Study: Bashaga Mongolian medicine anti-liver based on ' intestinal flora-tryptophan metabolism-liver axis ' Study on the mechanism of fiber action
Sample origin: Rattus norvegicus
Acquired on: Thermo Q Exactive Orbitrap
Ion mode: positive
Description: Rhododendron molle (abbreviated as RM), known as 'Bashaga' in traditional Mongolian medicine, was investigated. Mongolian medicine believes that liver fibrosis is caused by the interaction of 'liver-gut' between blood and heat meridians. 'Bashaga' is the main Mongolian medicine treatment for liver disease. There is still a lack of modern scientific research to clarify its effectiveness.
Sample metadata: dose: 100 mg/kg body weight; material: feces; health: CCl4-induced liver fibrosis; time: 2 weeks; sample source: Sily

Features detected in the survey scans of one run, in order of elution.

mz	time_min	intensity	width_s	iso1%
110.0122	1.22	7.8e5	8	-
232.9276	1.22	6.2e5	11	-
249.9254	1.22	6.1e5	10	-
149.9528	1.22	5.9e5	10	-
260.9870	1.22	4.9e5	10	-
227.9442	1.22	4.8e5	13	-
134.9959	1.22	4.6e5	10	-
253.9432	1.22	3.6e5	10	-
222.9386	1.22	3.6e5	10	-
151.9502	1.22	3.6e5	19	-
385.8750	1.22	3.5e5	6	-
266.9108	1.22	3.1e5	10	-
133.0346	1.22	3.0e5	8	-
188.9557	1.22	3.0e5	10	-
334.8854	1.22	2.7e5	8	-
263.0028	1.22	2.2e5	8	-
116.0709	1.25	2.3e6	9	-
133.0972	1.25	1.9e6	6	-
129.1023	1.25	1.1e6	9	-
301.0729	1.25	6.0e5	9	-
115.9644	1.25	3.8e5	6	-
124.0246	1.25	3.4e5	10	-
174.1601	1.25	3.3e5	15	-
215.1502	1.25	2.8e5	15	-
145.0346	1.25	2.8e5	11	-
215.0877	1.29	1.4e6	11	-
158.1653	1.29	3.6e5	13	-
161.1285	1.29	3.3e5	15	-
231.0651	1.29	2.2e5	9	-
223.0245	1.33	1.1e6	9	-
207.0506	1.33	4.7e5	6	-
317.1148	1.33	3.9e5	13	-
139.9147	1.36	1.5e6	9	-
239.1501	1.36	9.7e5	13	-
156.1497	1.36	5.0e5	9	-
241.1658	1.36	5.0e5	9	-
170.0925	1.36	4.9e5	13	-
227.1155	1.36	4.4e5	9	-
175.1442	1.36	4.3e5	17	-
247.0376	1.36	3.6e5	11	-
275.2077	1.36	3.4e5	9	-
167.1180	1.36	2.7e5	7	-
277.1061	1.36	2.3e5	9	-
110.0716	1.36	2.1e5	13	-
187.1442	1.40	1.9e6	15	11
175.1190	1.40	1.7e6	11	-
309.1654	1.40	1.6e6	15	15
269.1607	1.40	1.5e6	13	13
392.1662	1.40	1.5e6	13	15
293.1705	1.40	1.4e6	15	13
182.0925	1.40	1.2e6	11	-
156.0768	1.40	7.6e5	15	-
191.1390	1.40	5.0e5	17	-
259.0691	1.40	4.5e5	9	-
290.2073	1.40	4.4e5	13	-
203.1391	1.40	4.3e5	19	-
210.0874	1.40	3.6e5	13	-
288.1189	1.40	3.4e5	17	-
272.1967	1.40	2.9e5	15	-
244.1292	1.40	2.6e5	13	-
351.1760	1.40	2.4e5	11	-
218.1500	1.40	2.4e5	15	-
342.1400	1.40	1.9e5	11	-
318.1295	1.40	1.7e5	9	-
274.1397	1.40	1.7e5	15	-
259.8942	1.40	1.7e5	11	-
273.1443	1.43	2.0e6	15	-
134.0449	1.43	1.6e6	13	-
291.1548	1.43	1.3e6	15	-
262.0491	1.43	1.1e6	11	-
189.9797	1.43	5.2e5	6	-
106.0503	1.43	4.7e5	9	-
136.0969	1.43	3.6e5	15	-
357.1322	1.43	3.2e5	11	-
280.1290	1.43	3.2e5	11	-
116.0345	1.43	2.7e5	11	-
126.0221	1.43	2.5e5	8	-
219.0265	1.47	1.2e6	8	-
216.0631	1.47	5.6e5	11	-
180.0867	1.47	5.3e5	21	-
210.0430	1.47	2.5e5	11	-
266.1056	1.47	2.1e5	8	-
194.1387	1.47	1.7e5	13	-
203.0526	1.51	2.0e6	11	-
237.9563	1.51	1.9e6	6	-
249.1266	1.51	1.2e6	11	-
189.1346	1.51	1.2e6	11	-
289.1505	1.51	1.2e6	11	-
133.9269	1.51	1.1e6	11	-
349.0326	1.51	1.0e6	8	-
258.1097	1.51	9.9e5	13	-
151.9375	1.51	8.1e5	11	-
308.1337	1.51	7.1e5	15	-
193.1183	1.51	7.0e5	8	-
305.1243	1.51	6.0e5	13	-
261.1807	1.51	5.4e5	8	-
151.0866	1.51	5.0e5	15	-
124.0759	1.51	4.9e5	13	-
262.1397	1.51	4.8e5	13	-
224.1129	1.51	4.3e5	13	-
147.0764	1.51	3.8e5	15	-
261.1444	1.51	3.3e5	13	-
315.1548	1.51	2.9e5	13	-
108.9142	1.51	2.9e5	11	-
269.1244	1.51	2.7e5	11	-
210.1238	1.51	2.5e5	17	-
230.1863	1.51	2.4e5	13	-
264.1441	1.51	2.2e5	13	-
336.1399	1.51	2.2e5	11	-
296.1339	1.51	2.1e5	17	-
294.1546	1.51	2.0e5	21	-
249.1443	1.51	1.7e5	8	-
246.1812	1.54	1.8e6	17	16
265.9985	1.54	1.5e6	6	-
206.1023	1.54	1.3e6	15	-
164.0918	1.54	1.1e6	11	-
260.1967	1.54	1.1e6	8	-
381.0791	1.54	1.1e6	13	-
275.1599	1.54	1.0e6	13	-
272.9632	1.54	1.0e6	8	-
172.9564	1.54	9.8e5	11	-
399.1443	1.54	9.5e5	6	-
198.0849	1.54	8.9e5	8	-
134.0812	1.54	8.2e5	13	-
451.0299	1.54	8.1e5	8	-
200.1757	1.54	6.7e5	8	-
382.0427	1.54	6.2e5	8	-
247.9851	1.54	5.7e5	8	-
333.1654	1.54	5.5e5	11	-
303.1549	1.54	5.3e5	13	-
249.0454	1.54	5.3e5	11	-
220.9743	1.54	5.2e5	11	-
259.1651	1.54	5.1e5	13	-
198.0972	1.54	4.6e5	11	-
192.1230	1.54	4.6e5	21	-
265.0229	1.54	4.6e5	11	-
131.0340	1.54	4.3e5	11	-
262.9849	1.54	4.3e5	13	-
302.1345	1.54	4.2e5	17	-
231.1451	1.54	4.1e5	8	-
279.0000	1.54	3.8e5	11	-
196.1081	1.54	3.7e5	8	-
205.1183	1.54	3.6e5	19	-
239.1388	1.54	3.5e5	8	-
236.1129	1.54	3.5e5	15	-
277.1754	1.54	3.4e5	13	-
204.0977	1.54	3.4e5	19	-
188.0666	1.54	3.3e5	11	-
233.9822	1.54	3.3e5	13	-
363.1759	1.54	3.2e5	8	-
275.9930	1.54	3.1e5	15	-
364.1709	1.54	3.1e5	13	-
262.0013	1.54	3.1e5	8	-
229.1546	1.54	2.8e5	13	-
216.9794	1.54	2.7e5	19	-
230.0771	1.54	2.4e5	8	-
263.1600	1.54	2.3e5	13	-
217.1546	1.54	2.3e5	11	-
243.1702	1.54	2.2e5	8	-
215.9716	1.54	2.2e5	8	-
249.0370	1.54	2.0e5	11	-
186.9563	1.54	2.0e5	32	-
286.1759	1.54	1.8e5	11	-
132.1133	1.57	2.1e6	8	-
236.1492	1.57	1.4e6	11	-
208.1179	1.57	1.1e6	13	-
234.9899	1.57	9.4e5	13	-
330.1180	1.57	8.9e5	8	-
206.1387	1.57	8.0e5	11	-
298.0965	1.57	6.2e5	8	-
253.0003	1.57	6.1e5	13	-
146.0812	1.57	5.8e5	13	-
114.0553	1.57	5.7e5	13	-
127.0392	1.57	4.9e5	23	-
132.0657	1.57	4.6e5	17	-
230.1022	1.57	3.9e5	13	-
238.1284	1.57	3.8e5	11	-
245.0766	1.57	3.8e5	11	-
316.1025	1.57	3.8e5	11	-
130.0976	1.57	3.7e5	8	-
268.1389	1.57	3.6e5	11	-
248.1493	1.57	3.3e5	15	-
177.1000	1.57	3.2e5	8	-
282.1185	1.57	3.1e5	15	-
292.1135	1.57	3.0e5	9	-
300.9769	1.57	2.8e5	11	-
158.0926	1.57	2.6e5	11	-
383.1229	1.57	2.4e5	13	-
293.1341	1.57	2.3e5	17	-
199.0251	1.57	1.9e5	15	-
172.9736	1.57	1.7e5	15	-
142.0499	1.57	1.7e5	13	-
239.1137	1.57	1.6e5	11	-
234.1083	1.57	1.6e5	11	-
173.0422	1.61	2.3e6	11	-
178.0198	1.61	2.3e6	9	-
222.9899	1.61	2.2e6	9	-
133.0596	1.61	1.9e6	9	-
295.0110	1.61	1.8e6	13	-
155.9746	1.61	1.8e6	61	-
